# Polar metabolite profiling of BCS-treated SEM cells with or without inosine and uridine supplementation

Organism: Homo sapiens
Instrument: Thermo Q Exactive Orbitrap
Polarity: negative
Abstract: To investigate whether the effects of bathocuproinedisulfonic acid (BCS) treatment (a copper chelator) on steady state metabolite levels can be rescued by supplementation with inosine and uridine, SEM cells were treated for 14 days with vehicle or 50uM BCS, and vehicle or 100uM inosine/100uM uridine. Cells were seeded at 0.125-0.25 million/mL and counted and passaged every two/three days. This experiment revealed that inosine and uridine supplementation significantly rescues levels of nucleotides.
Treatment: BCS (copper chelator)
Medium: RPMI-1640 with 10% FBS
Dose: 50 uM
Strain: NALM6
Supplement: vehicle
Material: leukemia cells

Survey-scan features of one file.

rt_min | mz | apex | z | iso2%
8.91 | 100.987 | 1.2e5 | - | -
8.93 | 175.045 | 3.6e5 | - | -
8.93 | 513.088 | 2.9e5 | - | -
8.93 | 221.031 | 2.6e5 | - | -
8.93 | 265.020 | 2.5e5 | - | -
8.93 | 395.083 | 2.3e5 | - | -
8.93 | 200.987 | 1.9e5 | - | -
8.93 | 114.057 | 1.4e5 | - | -
8.95 | 505.064 | 7.6e5 | - | -
8.95 | 125.026 | 3.3e5 | - | -
8.95 | 346.056 | 2.7e5 | - | -
8.95 | 377.053 | 2.3e5 | - | -
8.95 | 391.068 | 1.5e5 | - | -
8.95 | 458.040 | 1.5e5 | - | -
8.97 | 201.022 | 9.4e5 | - | -
8.97 | 249.062 | 9.2e5 | - | -
8.97 | 494.082 | 3.8e5 | - | -
8.97 | 470.082 | 3.0e5 | - | -
8.97 | 322.980 | 2.8e5 | - | -
8.97 | 360.026 | 1.2e5 | - | -
8.99 | 495.079 | 1.3e6 | - | -
8.99 | 152.990 | 1.3e6 | - | -
8.99 | 138.987 | 7.1e5 | - | -
8.99 | 427.026 | 6.8e5 | - | -
8.99 | 197.008 | 6.4e5 | - | -
8.99 | 229.987 | 5.8e5 | - | -
8.99 | 364.991 | 4.6e5 | - | -
8.99 | 511.074 | 4.3e5 | - | -
8.99 | 130.016 | 4.0e5 | - | -
8.99 | 350.975 | 3.8e5 | - | -
8.99 | 405.046 | 3.5e5 | - | -
8.99 | 110.992 | 3.4e5 | - | -
8.99 | 308.981 | 3.3e5 | - | -
8.99 | 116.984 | 3.0e5 | - | -
8.99 | 233.031 | 2.7e5 | - | -
8.99 | 203.021 | 2.7e5 | - | -
8.99 | 128.000 | 2.4e5 | - | -
8.99 | 154.029 | 2.3e5 | - | -
8.99 | 126.004 | 1.8e5 | - | -
8.99 | 291.036 | 1.6e5 | - | -
